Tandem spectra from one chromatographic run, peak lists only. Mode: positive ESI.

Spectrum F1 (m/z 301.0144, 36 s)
m/z        rel_int
=====================
107.0610   119
108.0688   230
142.0471   18
157.0773   20
159.0784   44
160.0856   22
168.0557   42
169.0630   61
170.0713   42
184.0741   32
185.0818   495
186.0895   999
187.0944   111
187.1490   23
204.0319   153
205.0338   24
206.0291   34
215.1311   19
219.0411   78
221.0580   524
222.0595   64
223.0560   178

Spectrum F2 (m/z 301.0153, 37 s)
m/z        rel_int
=====================
107.0612   125
108.0693   365
109.0715   27
130.0658   23
142.0555   38
143.1199   21
157.0780   27
159.0776   32
168.0551   31
169.0630   68
170.0700   37
184.0752   48
185.0821   572
186.0900   999
187.0934   120
204.0327   192
205.0365   24
206.0295   67
219.0437   103
221.0588   616
222.0616   76
223.0555   200

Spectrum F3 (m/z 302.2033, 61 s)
m/z        rel_int
=====================
107.0594   112
108.0707   67
110.0710   87
113.0713   50
131.0832   70
136.0774   73
151.0858   46
159.0748   130
159.1129   84
169.0602   56
170.0676   50
184.1069   54
185.0822   438
186.0897   999
187.0939   132
189.1760   46
204.0302   135
219.0475   45
221.0594   427
222.0636   66
223.0532   154
257.1358   61

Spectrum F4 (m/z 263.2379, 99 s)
m/z        rel_int
=====================
103.0555   245
118.0649   74
118.9629   73
120.0821   999
120.1583   82
121.0807   120
129.1086   70
130.0657   89
130.9968   67
132.0878   122
136.9415   93
156.9109   77
162.1023   80
162.9335   85
171.9501   71
172.1185   79
191.9365   70
201.0726   142
201.9812   80
211.1656   83
212.9225   84
224.0572   70

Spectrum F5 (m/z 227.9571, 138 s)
m/z        rel_int
=====================
91.0584    117
115.0590   102
118.0693   144
128.0448   72
129.0705   101
130.0654   213
141.9670   86
142.0648   143
143.0722   597
144.0804   74
145.9305   113
146.0577   152
154.0685   288
156.0808   298
157.0884   175
158.0962   999
167.1110   85
168.0805   390
176.1147   77
185.1083   77
188.0695   156
216.1018   80

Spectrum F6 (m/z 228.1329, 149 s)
m/z        rel_int
=====================
93.0705    80
117.0586   128
118.0655   165
130.0661   329
131.0425   75
135.0986   84
141.0675   115
142.0640   83
143.0740   729
146.0600   168
154.0650   210
156.0807   165
157.0859   172
158.0958   999
163.9399   74
164.0825   87
166.9611   78
167.0701   249
168.0798   446
169.0954   112
188.0704   161
214.0940   132

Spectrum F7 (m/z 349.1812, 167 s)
m/z        rel_int
=====================
129.1035   167
136.0746   145
137.0439   161
146.1154   172
150.1288   117
159.0987   132
160.0757   138
166.0587   141
167.0610   151
167.0930   122
173.1296   180
176.9968   119
188.0984   119
192.1074   119
208.0830   157
215.1429   116
220.1040   138
226.1659   170
232.0962   129
237.1351   177
301.1142   130
349.1801   999

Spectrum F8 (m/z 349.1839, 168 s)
m/z        rel_int
=====================
120.0809   250
121.0796   199
130.0658   117
146.0385   124
151.0445   117
156.0766   195
166.0628   230
175.7982   122
179.0735   119
182.0570   129
195.0998   117
196.0590   120
205.0979   117
207.0999   115
219.0955   134
237.1343   207
271.1046   117
311.0978   119
320.1208   167
330.2069   169
347.1758   157
349.1826   999

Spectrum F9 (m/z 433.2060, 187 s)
m/z        rel_int
=====================
118.0651   125
129.1034   254
133.0618   195
138.0993   201
173.1252   168
174.1315   164
185.1641   127
187.1444   203
201.1210   127
202.9857   201
240.0840   124
240.1354   125
249.7446   129
253.0033   125
254.1332   164
267.0443   129
286.1225   238
296.1717   135
325.1161   160
364.1492   180
385.0934   134
433.2029   999

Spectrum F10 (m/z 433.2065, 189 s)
m/z        rel_int
=====================
104.0562   79
111.0517   73
120.0810   95
129.1068   72
136.0754   125
141.1046   99
147.1243   86
173.1024   78
173.1315   95
182.0854   83
187.1516   121
196.0595   114
201.1225   106
215.1456   84
229.1169   107
236.1083   90
238.1110   73
270.1067   160
290.1244   73
299.1130   73
301.0610   74
433.2051   999

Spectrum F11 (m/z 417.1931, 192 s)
m/z        rel_int
=====================
102.0564   253
103.0554   220
110.0731   686
120.0820   999
129.1026   191
138.0599   193
167.0919   390
179.0934   206
187.1100   312
195.0858   350
199.1853   193
201.1258   195
202.0834   224
215.1397   286
225.0980   275
229.0964   230
229.1587   308
235.1062   306
243.1203   195
275.0687   195
282.1218   232
355.1979   212

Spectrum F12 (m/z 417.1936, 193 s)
m/z        rel_int
=====================
110.0727   612
120.0807   999
121.0867   207
155.0805   134
157.1380   131
173.1258   150
177.0804   134
187.1114   119
187.1380   158
195.0873   415
197.1020   150
201.1194   211
215.1391   118
217.0959   146
225.0969   130
229.1226   135
236.1050   126
263.0973   127
282.1189   160
371.1686   257
397.1356   125
417.1879   117

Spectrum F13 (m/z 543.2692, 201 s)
m/z        rel_int
=====================
110.0714   314
129.1006   93
182.0790   158
185.1654   88
195.0893   392
237.1307   101
263.1509   89
279.1337   999
280.1375   104
302.0962   95
306.1202   200
325.1446   88
336.2032   128
337.2054   154
340.6754   110
353.1461   115
393.2187   100
394.1291   96
439.1599   315
482.2062   190
510.1920   192
522.2719   91

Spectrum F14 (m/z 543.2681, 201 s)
m/z        rel_int
=====================
110.0726   390
111.0775   104
136.0770   83
171.1501   68
182.0831   66
187.1441   55
195.0854   268
211.1381   73
233.1349   56
237.1362   68
279.1345   999
280.1390   277
302.0993   69
306.1155   69
324.1344   62
336.2029   315
393.2185   68
439.1621   236
440.1659   94
482.1988   127
510.1965   195
522.2646   79

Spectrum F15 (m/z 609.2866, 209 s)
m/z        rel_int
=====================
120.0823   999
173.1288   148
188.1392   136
207.1143   242
217.0983   158
229.1561   150
235.1084   444
236.1109   143
260.0867   281
261.0878   243
275.1686   210
286.1378   159
327.1692   147
332.1291   324
337.1524   179
345.1758   134
373.1730   152
407.1519   225
474.2314   132
492.2468   175
520.2371   225
520.2443   186

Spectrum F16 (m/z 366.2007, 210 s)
m/z        rel_int
=====================
103.0547   172
110.0717   99
116.0568   83
120.0815   999
121.0813   131
129.1035   101
131.0862   184
136.0758   181
155.1156   156
156.1014   105
160.0917   96
173.1278   92
176.1078   800
186.0893   198
194.1322   116
201.1205   184
203.1192   97
219.1347   366
221.1252   350
223.1182   101
238.1217   114
357.2404   106

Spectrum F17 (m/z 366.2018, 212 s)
m/z        rel_int
=====================
103.0537   117
110.0717   199
120.0809   999
136.0742   111
141.0999   132
146.0577   147
156.1036   190
158.0905   120
173.1302   130
175.1177   275
176.1088   230
182.0944   113
186.0925   109
188.0666   118
201.1212   228
219.1324   160
221.1254   110
231.0344   125
255.1479   389
272.1701   145
351.1432   109
359.2077   113

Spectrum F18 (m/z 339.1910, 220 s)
m/z        rel_int
=====================
95.0425    54
108.0424   79
120.0814   150
126.0907   103
136.0759   273
137.0584   120
137.0827   111
142.1242   53
151.0763   174
156.0185   57
163.0863   123
164.0708   224
177.0905   55
181.0988   193
182.0802   91
196.0963   999
197.0835   349
197.1255   72
218.0787   56
229.1560   69
237.0801   64
265.0852   58

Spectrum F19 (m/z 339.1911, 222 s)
m/z        rel_int
=====================
110.0713   90
119.0519   68
121.0837   106
126.0888   146
136.0772   253
137.0566   87
146.0627   78
151.0750   122
155.0666   74
157.1017   91
163.0880   300
164.0681   87
165.0558   104
181.0958   204
194.1176   83
196.0975   999
197.0813   257
226.1152   76
229.1527   64
262.1328   68
283.0640   92
295.1495   78

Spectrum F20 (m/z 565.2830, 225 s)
m/z        rel_int
=====================
102.0723   10
108.0461   15
120.0790   15
136.0731   18
156.0116   102
185.1713   11
207.1012   13
215.1374   13
233.1237   14
245.0857   13
250.1245   10
271.1386   14
283.1427   13
285.0207   70
285.0642   13
287.0145   19
314.0753   17
317.0874   12
367.1706   13
422.1570   10
429.2398   10
565.2841   999

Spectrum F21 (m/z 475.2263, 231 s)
m/z        rel_int
=====================
120.0801   170
136.0745   196
147.0772   81
156.0952   77
165.0555   102
183.1111   196
187.1058   78
197.1318   87
199.1916   113
201.1234   159
220.1026   94
221.0759   83
238.0600   78
263.1685   78
285.0270   100
324.1717   97
373.2242   104
376.9970   98
394.2230   82
411.2174   109
457.2746   80
475.2256   999

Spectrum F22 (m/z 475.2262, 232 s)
m/z        rel_int
=====================
95.0792    156
112.0906   217
120.0818   276
129.1018   210
157.1276   171
183.1046   201
188.1114   252
195.0714   195
207.1103   181
213.1247   149
231.1162   178
237.1344   181
263.1686   149
276.1217   164
319.7020   220
322.9578   185
343.1944   159
371.2034   171
393.7283   181
413.1466   176
414.1735   203
475.2287   999

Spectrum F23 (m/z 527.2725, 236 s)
m/z        rel_int
=====================
110.0719   132
120.0797   429
136.0807   141
166.0621   170
169.0974   127
181.1082   269
187.1084   999
188.1079   158
192.0751   185
209.1037   848
210.1075   195
215.1374   123
221.1309   118
279.1440   119
298.1356   282
304.1710   159
322.1875   760
323.1909   130
376.2029   113
445.2088   129
490.2729   130
525.2863   210

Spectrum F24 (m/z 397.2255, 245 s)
m/z        rel_int
=====================
120.0814   250
128.1069   71
129.1027   512
139.0882   59
173.1273   999
174.1331   107
184.1078   93
186.1271   78
198.1266   128
201.1218   93
209.0924   216
226.1175   286
231.1500   119
233.1653   117
244.1292   334
258.1591   110
261.1599   71
295.1627   161
304.1650   135
373.1842   101
389.2497   97
391.1967   119

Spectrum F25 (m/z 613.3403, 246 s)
m/z        rel_int
=====================
120.0800   8
129.1052   7
136.0753   7
157.0952   8
167.0858   8
173.1246   10
185.0881   12
185.1643   8
201.1212   14
213.0704   9
215.1358   10
226.1537   7
229.1533   8
274.1379   7
290.1707   7
313.1898   7
314.2033   8
384.2355   8
387.2226   8
413.2527   8
610.3065   9
613.3403   999

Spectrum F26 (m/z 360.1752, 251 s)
m/z        rel_int
=====================
120.0792   316
128.1067   172
129.1027   689
130.1058   222
133.0684   203
163.0316   196
173.1296   999
188.0624   207
198.1267   259
199.1063   194
207.0567   325
209.0927   227
211.1322   170
226.1162   277
244.1319   255
258.1539   220
259.1346   175
303.1424   185
305.1582   194
318.1747   177
331.1694   227
360.1736   476

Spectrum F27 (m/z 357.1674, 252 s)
m/z        rel_int
=====================
102.0582   205
136.0766   203
147.0491   248
152.0697   216
160.0805   220
161.0637   271
166.0800   226
174.0761   244
180.0673   417
183.0774   242
189.0441   236
196.0958   999
198.0776   199
199.1837   362
200.1855   187
225.0561   222
233.0673   391
260.1114   264
303.1444   193
313.1406   267
335.1560   441
357.1682   602

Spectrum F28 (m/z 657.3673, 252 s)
m/z        rel_int
=====================
120.0797   7
133.0865   18
134.0892   14
136.0381   5
157.1364   6
187.1076   9
189.0804   6
200.1462   6
215.1412   5
217.1343   7
230.1107   6
253.0690   5
271.1358   5
331.1628   9
337.1765   5
396.1323   5
419.1641   7
509.0808   6
654.3499   13
655.2542   6
655.3457   7
657.3658   999

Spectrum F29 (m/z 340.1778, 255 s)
m/z        rel_int
=====================
74.9820    383
107.0516   367
107.0907   399
134.1022   441
136.0720   521
164.0706   999
165.0761   611
165.1203   377
170.0645   383
170.1143   584
183.0884   393
185.1029   595
207.0499   430
233.1323   372
237.1218   409
271.0508   484
277.1013   425
289.1583   516
290.1571   489
293.2093   372
296.1266   500
340.1754   393

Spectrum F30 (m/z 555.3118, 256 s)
m/z        rel_int
=====================
120.0834   146
129.1052   227
136.0761   146
166.0832   122
178.1091   113
199.1106   220
203.1031   158
211.1425   121
213.1285   120
215.1355   127
229.1532   999
230.1546   308
249.1805   121
279.1269   181
295.1252   115
351.1759   117
355.1629   149
399.0789   114
409.1404   115
412.1803   114
494.2326   138
553.3136   152

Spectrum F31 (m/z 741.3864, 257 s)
m/z        rel_int
=====================
116.0732   9
136.0734   14
187.0820   9
187.1083   10
196.0996   13
285.1807   13
304.1711   10
339.2241   10
364.1365   9
412.2132   9
413.1419   10
419.1066   9
442.5139   8
471.7608   11
484.2831   9
506.0751   9
513.3361   12
589.8136   9
591.7268   9
720.4620   9
739.3743   10
741.3865   999

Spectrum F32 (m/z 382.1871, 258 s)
m/z        rel_int
=====================
99.0473    101
108.0450   123
111.0455   179
120.0804   368
133.0874   108
155.0705   125
164.0725   127
166.0813   111
177.1150   103
233.0690   155
277.0970   142
305.1534   189
313.1985   154
331.1586   135
331.2168   108
347.1663   202
357.6709   225
358.1643   113
359.1682   119
375.2000   209
379.6850   145
382.1880   999

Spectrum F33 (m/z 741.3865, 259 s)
m/z        rel_int
=====================
93.0722    9
99.0425    10
120.0797   15
136.0959   11
150.0895   9
221.1433   10
229.1574   12
231.1671   10
299.1578   11
347.7162   12
349.1506   10
350.1929   14
354.1487   10
357.1007   14
357.1683   10
362.1178   12
379.1879   9
500.5547   10
538.2484   10
560.1541   14
692.2375   14
741.3859   999

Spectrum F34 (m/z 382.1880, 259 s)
m/z        rel_int
=====================
120.0792   439
136.0760   154
162.0414   139
164.0681   197
199.1266   156
205.1302   166
220.1509   159
245.0777   139
253.1701   161
256.1054   151
277.0861   175
305.1499   137
312.1603   153
331.2146   166
337.1232   206
347.1692   240
356.1647   146
375.2035   154
379.6825   225
380.1622   218
380.2381   139
382.1891   999

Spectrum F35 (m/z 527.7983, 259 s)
m/z        rel_int
=====================
120.0799   131
130.0860   73
136.0732   83
140.0836   79
171.1163   106
187.1073   999
188.1123   97
217.0938   75
228.1313   114
229.1548   287
241.1286   173
252.1013   83
269.1252   143
280.1567   73
286.1378   85
369.1802   99
386.2151   114
399.1501   80
441.1732   200
458.1992   324
525.2916   82
526.2650   91

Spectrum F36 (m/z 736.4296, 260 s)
m/z        rel_int
=====================
99.0478    256
129.0520   230
133.0871   999
137.0612   238
159.0677   189
173.0814   191
174.0819   272
175.1134   203
177.1115   427
199.1294   288
217.1040   215
226.1143   175
239.1454   262
261.1319   203
283.1738   203
331.1776   282
458.1463   175
467.2363   215
521.2697   256
578.2994   207
719.4092   393
720.4093   326

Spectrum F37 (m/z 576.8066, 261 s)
m/z        rel_int
=====================
110.0705   104
120.0812   329
141.1020   507
169.0971   652
181.1089   125
192.0757   319
209.1025   999
210.1037   186
215.1390   111
231.1064   149
233.1625   111
251.1479   167
261.1584   97
286.1756   589
298.1404   343
299.1421   125
322.1863   641
323.1899   138
411.2270   125
445.2067   145
490.2747   138
528.2427   100

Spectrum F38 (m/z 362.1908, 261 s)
m/z        rel_int
=====================
103.0525   336
120.0813   999
144.0753   627
161.1369   340
170.0684   345
171.0835   331
174.0761   504
196.0849   445
205.1014   440
210.0548   340
218.0716   350
219.0841   345
233.0861   354
255.0587   413
259.1108   350
271.0343   336
273.1179   577
301.1573   386
315.1501   350
319.2071   395
326.1231   336
360.1797   450

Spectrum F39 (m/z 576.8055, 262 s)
m/z        rel_int
=====================
110.0714   189
120.0814   588
141.1030   662
166.0626   164
169.0984   602
170.1010   378
181.1078   237
187.1034   238
192.0748   309
201.1222   157
209.1022   999
210.1059   251
213.1573   174
233.1650   318
240.1284   177
286.1742   756
287.1730   170
298.1379   249
304.1812   166
322.1871   665
411.2212   225
445.2094   204

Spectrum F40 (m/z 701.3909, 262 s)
m/z        rel_int
=====================
64.9048    38
148.0969   35
167.0732   42
196.0989   44
200.1341   46
201.1234   37
229.1540   37
276.1357   43
280.1247   35
301.1150   50
337.0246   34
357.1784   34
379.0993   36
385.2389   37
412.7382   34
511.2444   34
583.7566   35
649.1455   37
680.3129   43
698.3723   57
699.3356   44
701.3907   999

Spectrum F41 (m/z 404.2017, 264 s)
m/z        rel_int
=====================
120.0798   102
125.0618   52
133.0865   65
137.0794   51
145.0148   59
151.0556   82
166.0921   62
245.0645   59
271.1346   63
283.1316   59
287.1470   52
303.1416   107
305.1566   64
306.1500   49
320.0886   52
329.1482   53
349.1805   54
375.1920   56
391.1879   77
401.1975   77
401.6955   56
404.2026   999

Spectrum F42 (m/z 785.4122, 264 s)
m/z        rel_int
=====================
133.0881   17
141.0470   9
155.0738   11
182.0622   10
227.1143   12
252.1561   9
266.1707   12
429.0458   16
448.1885   10
480.7645   11
519.1766   10
556.7830   10
567.2868   11
571.1906   10
577.0672   11
593.1501   10
603.2136   10
644.3287   10
699.7264   10
723.2722   10
765.4218   13
785.4136   999

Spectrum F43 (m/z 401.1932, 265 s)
m/z        rel_int
=====================
133.0850   362
145.0177   249
152.0648   232
183.0763   297
205.0863   247
207.0526   477
217.1090   303
233.0705   401
269.1121   267
277.1000   462
303.1145   284
303.1446   468
305.1547   351
331.1707   258
347.1671   338
349.1859   340
357.1688   275
375.2024   555
379.1835   410
391.1880   416
393.2104   518
401.1977   999

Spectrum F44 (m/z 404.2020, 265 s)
m/z        rel_int
=====================
110.0731   80
111.0443   91
120.0803   146
133.0816   80
136.0791   84
170.0555   95
205.1403   78
208.0704   85
228.0678   84
277.0896   80
280.1072   87
303.1365   86
305.1541   125
331.1730   75
347.0605   86
347.1693   73
375.2021   87
391.1934   74
393.2057   152
401.7019   118
402.1990   147
404.2014   999

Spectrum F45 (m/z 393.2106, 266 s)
m/z        rel_int
=====================
120.0810   500
150.0896   260
165.0061   229
173.0833   287
190.0898   331
205.1313   276
217.1092   229
225.1170   224
241.0103   232
261.1280   287
271.1230   999
285.1131   243
287.1488   312
305.1639   497
307.1393   356
329.0661   229
331.1763   232
347.1747   373
349.1898   422
375.1944   315
391.1952   552
393.2136   265

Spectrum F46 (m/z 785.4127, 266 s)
m/z        rel_int
=====================
222.1569   23
244.1620   21
245.1351   20
303.1420   25
305.0320   25
310.2118   22
317.0550   30
399.1144   24
413.2191   21
475.0067   22
484.0474   24
499.1017   24
545.1650   21
548.1688   21
585.3235   36
611.1185   22
643.1835   22
690.7741   23
740.8094   22
765.4622   21
780.3972   21
785.4123   999

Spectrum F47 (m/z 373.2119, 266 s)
m/z        rel_int
=====================
110.0815   362
126.0563   391
130.0665   400
133.0872   999
136.0717   459
159.0945   396
162.0946   560
177.1131   772
194.1246   367
202.0799   362
224.1344   420
244.0967   352
273.1195   357
282.1946   430
311.1227   352
319.6938   362
321.1455   381
322.1329   439
331.1716   449
347.1651   512
348.2460   391
367.0672   357

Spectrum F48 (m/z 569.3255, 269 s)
m/z        rel_int
=====================
101.0694   194
120.0820   203
121.0869   172
136.0770   309
138.0662   253
173.0893   190
183.1120   411
189.1320   161
211.1079   427
215.1373   187
226.1564   188
228.1317   280
229.1554   303
230.0822   206
301.1445   176
311.1673   310
339.1643   999
340.1678   283
452.2506   176
455.2784   169
511.2901   169
537.2338   163

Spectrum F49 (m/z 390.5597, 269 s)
m/z        rel_int
=====================
110.0704   281
120.0819   999
124.0721   185
129.1022   287
132.0788   271
133.0947   187
157.1032   171
157.1328   231
159.0937   185
167.0874   175
181.0548   270
199.1791   200
233.1660   306
235.0801   239
253.0950   312
279.1698   291
285.1249   208
309.1537   198
343.1054   187
347.1306   304
350.1085   241
373.1085   173

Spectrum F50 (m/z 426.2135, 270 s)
m/z        rel_int
=====================
99.0512    48
111.0427   47
120.0763   50
129.1050   51
150.0876   57
189.0443   98
210.1094   57
225.0614   47
261.1301   98
300.1367   49
303.1410   92
304.1397   67
327.1471   52
349.1840   84
353.1803   51
355.0680   51
375.1992   73
391.1933   56
393.2106   62
423.2118   94
423.7054   96
426.2124   999

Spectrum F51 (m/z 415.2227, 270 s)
m/z        rel_int
=====================
99.0449    343
107.0510   739
120.0793   705
121.0821   371
143.1165   792
144.0827   396
165.0537   436
176.0717   306
177.1130   486
219.0887   374
259.1154   436
288.1208   879
289.1226   554
303.1418   584
331.1761   402
347.1673   356
349.1859   940
357.1284   418
375.1942   340
391.1898   999
392.1866   473
393.2027   554

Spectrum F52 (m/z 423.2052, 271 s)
m/z        rel_int
=====================
64.9447    350
110.0699   394
111.0490   344
133.0845   561
136.0775   582
151.0997   370
233.0694   353
259.0842   332
271.0965   347
277.0883   429
282.1204   532
303.1400   394
315.0821   379
331.1703   356
331.2233   361
347.1679   382
349.1782   470
369.1675   353
375.1942   582
391.1920   491
401.1875   441
423.2093   999

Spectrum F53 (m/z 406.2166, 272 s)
m/z        rel_int
=====================
99.0453    114
108.0759   78
111.0443   87
120.0792   113
133.0859   106
136.0765   143
137.0597   73
153.0528   80
165.0637   71
171.1131   86
177.1156   118
188.1143   73
230.1253   79
233.0729   83
235.0779   88
277.0933   79
324.1047   68
339.2141   68
381.1972   79
404.2148   139
404.7140   82
406.2148   999

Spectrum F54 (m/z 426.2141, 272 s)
m/z        rel_int
=====================
120.0789   119
125.0638   86
136.0732   184
137.0691   92
151.0888   93
154.0874   84
164.0723   121
170.1200   87
171.0598   101
180.0991   103
183.0851   83
205.0773   92
210.0689   105
210.1102   180
217.0899   124
268.0641   120
285.0798   103
306.0417   113
341.1284   83
423.2100   124
423.7064   120
426.2130   999

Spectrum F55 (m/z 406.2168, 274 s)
m/z        rel_int
=====================
99.0434    258
102.0721   183
120.0792   426
133.0840   225
136.0771   208
159.0887   192
176.0405   177
179.1184   183
200.1390   200
206.0963   177
206.9492   171
210.0893   190
236.1073   165
255.0744   231
263.1114   187
287.1547   192
288.0750   179
332.1380   169
339.2175   175
393.2167   171
404.2048   183
406.2147   999

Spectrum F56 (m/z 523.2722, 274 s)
m/z        rel_int
=====================
110.0702   173
111.0457   154
120.0803   276
129.1004   145
133.0873   242
136.0748   211
137.0566   211
159.0883   157
165.0588   152
166.0844   168
195.1218   146
199.1759   161
203.0813   236
226.1577   157
262.1158   152
277.1013   139
349.1839   228
393.2076   146
488.2426   139
520.2661   226
520.7687   235
523.2706   999

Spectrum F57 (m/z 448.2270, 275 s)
m/z        rel_int
=====================
116.0732   32
126.0539   59
129.1018   32
133.0843   34
141.0641   31
145.0192   32
159.0946   33
180.1011   51
235.1431   31
244.0966   32
291.0889   32
305.1508   40
336.1385   35
349.1824   39
391.1910   64
393.2068   60
423.7079   32
435.2168   67
437.2293   49
445.2170   33
445.7222   84
448.2279   999

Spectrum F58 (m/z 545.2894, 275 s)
m/z        rel_int
=====================
111.0445   118
120.0868   100
125.0707   93
133.0878   156
136.0781   82
137.0237   82
155.0676   171
198.0845   84
204.0782   96
243.1225   102
253.1068   96
261.1291   102
279.0944   83
305.1550   143
325.1760   86
349.1827   119
353.1490   110
542.2728   127
542.7742   350
542.8577   94
543.2746   183
545.2842   999

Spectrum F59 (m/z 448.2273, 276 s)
m/z        rel_int
=====================
120.0804   92
126.0539   82
129.1032   89
133.0876   75
136.0781   81
165.0843   112
197.0713   97
214.1044   81
215.1449   74
229.1474   117
233.0796   85
247.0964   82
268.1425   99
300.1384   75
331.1781   74
369.2715   89
391.1928   74
392.1864   75
419.2191   79
435.2252   87
445.7164   94
448.2256   999

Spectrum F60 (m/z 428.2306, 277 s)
m/z        rel_int
=====================
99.0453    55
120.0831   95
133.0858   191
137.0809   41
157.1338   109
163.0309   48
173.0807   64
177.1100   58
186.1263   52
218.0988   41
222.0472   77
233.0707   46
271.1028   46
303.1678   47
365.1349   42
368.0464   43
391.1998   43
425.2392   74
425.7226   106
426.2118   105
426.7158   94
428.2304   999

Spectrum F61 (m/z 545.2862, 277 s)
m/z        rel_int
=====================
133.0820   104
153.0604   110
169.0985   135
175.0999   118
186.1263   109
187.1064   110
217.1167   102
229.1574   103
296.1776   113
298.1292   109
300.1700   106
305.1566   131
331.1678   135
343.1109   105
349.1875   112
349.2263   116
437.2422   193
542.2753   146
542.7830   211
543.2758   209
543.7718   158
545.2839   999

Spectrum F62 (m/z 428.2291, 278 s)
m/z        rel_int
=====================
120.0806   129
122.1007   98
144.0750   181
165.0765   94
177.1126   121
178.1087   141
180.1012   284
186.1641   90
199.0691   108
212.1171   94
215.1322   94
235.0332   96
243.1083   92
245.1919   141
246.0319   90
251.0786   94
304.0218   103
321.1201   119
337.1740   146
418.2035   92
426.2192   164
428.2271   999

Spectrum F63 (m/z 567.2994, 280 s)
m/z        rel_int
=====================
133.0863   65
136.0736   79
155.0738   56
159.0947   57
170.0592   40
173.0764   44
199.0934   50
201.1190   43
207.0549   51
215.1360   41
239.1488   59
261.1322   59
262.1235   53
349.1836   69
393.2128   47
394.2070   59
437.2313   47
564.2853   175
564.7928   143
565.2922   88
565.7830   54
567.2978   999

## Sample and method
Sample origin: Homo sapiens
Mass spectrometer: maXis
Study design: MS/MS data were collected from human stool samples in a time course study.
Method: maXis instrument, MS/MS
Material: stool
Study: Human Stool Study from Human Stool
Repository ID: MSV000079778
